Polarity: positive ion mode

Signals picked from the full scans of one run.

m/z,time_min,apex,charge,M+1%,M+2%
601.517,7.75,3.4e3,-,-,-
243.887,7.75,2.9e3,-,-,-
835.667,7.75,2.8e3,-,-,-
362.239,7.76,4.4e3,-,-,-
264.268,7.76,4.3e3,-,-,-
145.952,7.76,3.6e3,-,-,-
399.258,7.76,2.5e3,-,-,-
908.510,7.76,2.5e3,-,-,-
256.263,7.76,2.3e3,-,-,-
779.546,7.76,5.8e3,-,-,-
162.102,7.76,4.7e3,-,-,-
836.610,7.76,2.6e3,-,-,-
709.491,7.77,5.1e3,-,-,-
274.273,7.77,2.1e3,-,-,-
753.525,7.77,5.3e3,-,-,-
339.288,7.77,3.4e3,-,-,-
465.233,7.77,2.4e3,-,-,-
399.253,7.77,2.2e3,-,-,-
603.410,7.77,2.0e3,-,-,-
515.357,7.78,4.1e3,-,-,-
723.499,7.78,4.0e3,-,-,-
517.387,7.78,2.5e3,-,-,-
856.572,7.78,2.2e3,-,-,-
714.450,7.78,2.0e3,-,-,-
301.180,7.78,3.5e3,-,-,-
622.444,7.78,2.8e3,-,-,-
844.523,7.78,2.0e3,-,-,-
848.543,7.79,3.2e3,-,-,-
124.962,7.79,3.2e3,-,-,-
719.581,7.79,3.0e3,-,-,-
429.338,7.79,2.9e3,-,-,-
344.287,7.79,2.5e3,-,-,-
283.175,7.79,2.4e3,-,-,-
99.969,7.79,2.1e3,-,-,-
753.540,7.79,6.0e3,-,-,-
732.548,7.79,5.3e3,-,-,-
578.413,7.79,3.5e3,-,-,-
851.564,7.79,3.2e3,-,-,-
883.508,7.79,3.0e3,-,-,-
438.501,7.79,2.1e3,-,-,-
247.163,7.80,3.7e3,-,-,-
792.568,7.80,2.8e3,1,64,-
166.986,7.80,2.5e3,-,-,-
561.416,7.80,2.2e3,-,-,-
365.141,7.80,2.2e3,-,-,-
371.763,7.80,2.1e3,-,-,-
855.566,7.81,2.5e3,-,-,-
895.589,7.81,2.2e3,-,-,-
337.103,7.81,5.2e3,-,-,-
368.424,7.81,4.3e3,-,-,-
460.276,7.82,3.6e3,-,-,-
437.193,7.82,5.8e3,-,-,-
111.091,7.82,4.7e3,-,-,-
889.518,7.82,3.1e3,-,-,-
534.389,7.82,3.0e3,-,-,-
117.960,7.82,2.9e3,-,-,-
792.583,7.82,2.9e3,-,-,-
372.271,7.82,2.5e3,-,-,-
799.536,7.83,4.4e3,-,-,-
349.183,7.83,3.6e3,-,-,-
138.979,7.83,3.0e3,-,-,-
813.682,7.83,3.5e3,-,-,-
670.420,7.83,3.4e3,-,-,-
271.154,7.83,3.3e3,-,-,-
667.524,7.83,3.1e3,-,-,-
175.097,7.83,2.7e3,-,-,-
913.519,7.83,2.1e3,-,-,-
723.498,7.84,5.6e3,-,-,-
365.135,7.84,2.4e3,-,-,-
553.318,7.84,2.0e3,-,-,-
605.549,7.84,6.0e3,-,-,-
883.498,7.84,3.5e3,-,-,-
204.124,7.84,2.8e3,-,-,-
517.395,7.84,2.5e3,-,-,-
597.341,7.84,2.2e3,-,-,-
709.497,7.85,5.1e3,-,-,-
601.517,7.85,2.9e3,-,-,-
517.387,7.85,2.4e3,-,-,-
678.501,7.85,2.3e3,-,-,-
868.542,7.85,8.3e3,-,-,-
893.553,7.85,7.6e3,-,-,-
812.602,7.85,7.3e3,-,-,-
578.420,7.85,3.1e3,-,-,-
629.543,7.85,2.3e3,-,-,-
241.884,7.85,2.2e3,-,-,-
713.444,7.86,5.3e3,1,35,-
264.268,7.86,4.2e3,-,-,-
218.148,7.86,3.9e3,-,-,-
100.510,7.87,6.8e3,-,-,-
866.519,7.87,3.7e3,-,-,-
92.504,7.87,3.4e3,-,-,-
792.569,7.87,3.1e3,-,-,-
534.396,7.87,2.7e3,-,-,-
489.360,7.87,8.6e3,-,-,-
406.264,7.87,7.4e3,-,-,-
790.559,7.87,4.6e3,-,-,-
770.612,7.87,4.5e3,-,-,-
91.009,7.87,4.4e3,-,-,-
92.006,7.87,2.9e3,-,-,-
243.887,7.87,2.5e3,-,-,-
139.101,7.87,2.4e3,-,-,-
283.172,7.87,2.3e3,-,-,-
274.273,7.87,2.3e3,-,-,-
692.487,7.87,2.2e3,-,-,-
70.992,7.88,2.6e3,-,-,-
112.018,7.88,2.0e3,-,-,-
236.073,7.88,6.0e3,-,-,-
568.567,7.88,3.1e3,-,-,-
414.267,7.88,2.9e3,-,-,-
908.494,7.88,2.6e3,-,-,-
283.175,7.88,2.2e3,-,-,-
425.212,7.89,6.2e3,-,-,-
799.543,7.89,4.6e3,-,-,-
826.483,7.89,3.1e3,-,-,-
648.467,7.89,2.8e3,1,56,-
623.534,7.89,7.1e3,1,38,-
338.338,7.89,6.8e3,-,-,-
770.592,7.89,4.5e3,-,-,-
895.561,7.89,3.5e3,-,-,-
700.524,7.89,2.9e3,-,-,-
863.507,7.89,2.8e3,-,-,-
195.157,7.89,2.6e3,-,-,-
852.559,7.89,2.1e3,-,-,-
364.259,7.89,2.0e3,-,-,-
145.954,7.90,4.7e3,-,-,-
384.307,7.90,4.3e3,-,-,-
894.555,7.90,3.6e3,-,-,-
718.576,7.90,3.4e3,-,-,-
421.231,7.90,2.7e3,-,-,-
825.478,7.90,5.3e3,-,-,-
560.413,7.90,5.0e3,1,44,-
399.773,7.90,3.1e3,-,-,-
720.581,7.90,2.5e3,-,-,-
891.545,7.90,2.3e3,-,-,-
344.287,7.90,2.2e3,-,-,-
235.043,7.90,2.0e3,-,-,-
865.518,7.91,6.3e3,-,-,-
732.551,7.91,5.6e3,-,-,-
703.840,7.91,4.5e3,-,-,-
230.141,7.91,3.7e3,-,-,-
722.506,7.91,3.5e3,-,-,-
152.082,7.91,2.5e3,-,-,-
878.579,7.91,2.3e3,1,47,-
163.990,7.91,2.2e3,-,-,-
922.486,7.91,2.0e3,-,-,-
666.477,7.91,8.5e3,-,-,-
359.240,7.91,7.1e3,-,-,-
301.073,7.91,5.8e3,1,22,-
399.251,7.91,2.4e3,-,-,-
725.830,7.92,4.6e3,-,-,-
578.414,7.92,3.2e3,-,-,-
826.482,7.92,3.1e3,1,60,-
380.250,7.92,2.1e3,-,-,-
775.615,7.92,2.0e3,-,-,-
502.497,7.92,2.8e3,-,-,-
243.883,7.92,2.7e3,-,-,-
400.766,7.92,2.4e3,-,-,-
678.493,7.92,2.1e3,-,-,-
218.151,7.93,4.1e3,-,-,-
349.185,7.93,3.7e3,-,-,-
678.506,7.93,2.3e3,-,-,-
99.968,7.93,2.2e3,-,-,-
248.059,7.93,3.2e3,-,-,-
622.436,7.93,2.7e3,-,-,-
863.500,7.93,2.6e3,-,-,-
227.127,7.93,2.2e3,-,-,-
812.595,7.94,7.6e3,-,-,-
689.540,7.94,6.6e3,-,-,-
854.563,7.94,5.9e3,-,-,-
769.581,7.94,4.8e3,-,-,-
568.560,7.94,2.8e3,-,-,-
800.520,7.94,2.8e3,-,-,-
353.145,7.94,2.2e3,-,-,-
915.550,7.94,2.0e3,-,-,-
833.581,7.94,8.1e3,-,-,-
427.304,7.94,6.9e3,-,-,-
236.070,7.94,6.8e3,-,-,-
824.552,7.94,6.8e3,-,-,-
445.335,7.94,4.9e3,-,-,-
460.270,7.94,4.1e3,-,-,-
856.586,7.94,3.4e3,-,-,-
880.469,7.94,2.5e3,1,62,-
163.097,7.95,4.5e3,-,-,-
852.548,7.95,2.1e3,-,-,-
846.531,7.95,3.8e3,-,-,-
604.434,7.95,3.3e3,-,-,-
690.543,7.95,3.1e3,-,-,-
818.605,7.95,2.6e3,-,-,-
628.539,7.95,2.4e3,-,-,-
561.408,7.95,2.3e3,-,-,-
239.149,7.95,2.3e3,-,-,-
599.503,7.95,2.3e3,-,-,-
112.018,7.96,2.2e3,-,-,-
151.087,7.96,2.1e3,-,-,-
894.564,7.96,3.1e3,-,-,-
751.538,7.96,2.7e3,-,-,-
872.532,7.96,2.1e3,-,-,-
282.281,7.97,3.8e3,-,-,-
349.180,7.97,3.7e3,-,-,-
764.545,7.97,2.7e3,-,-,-
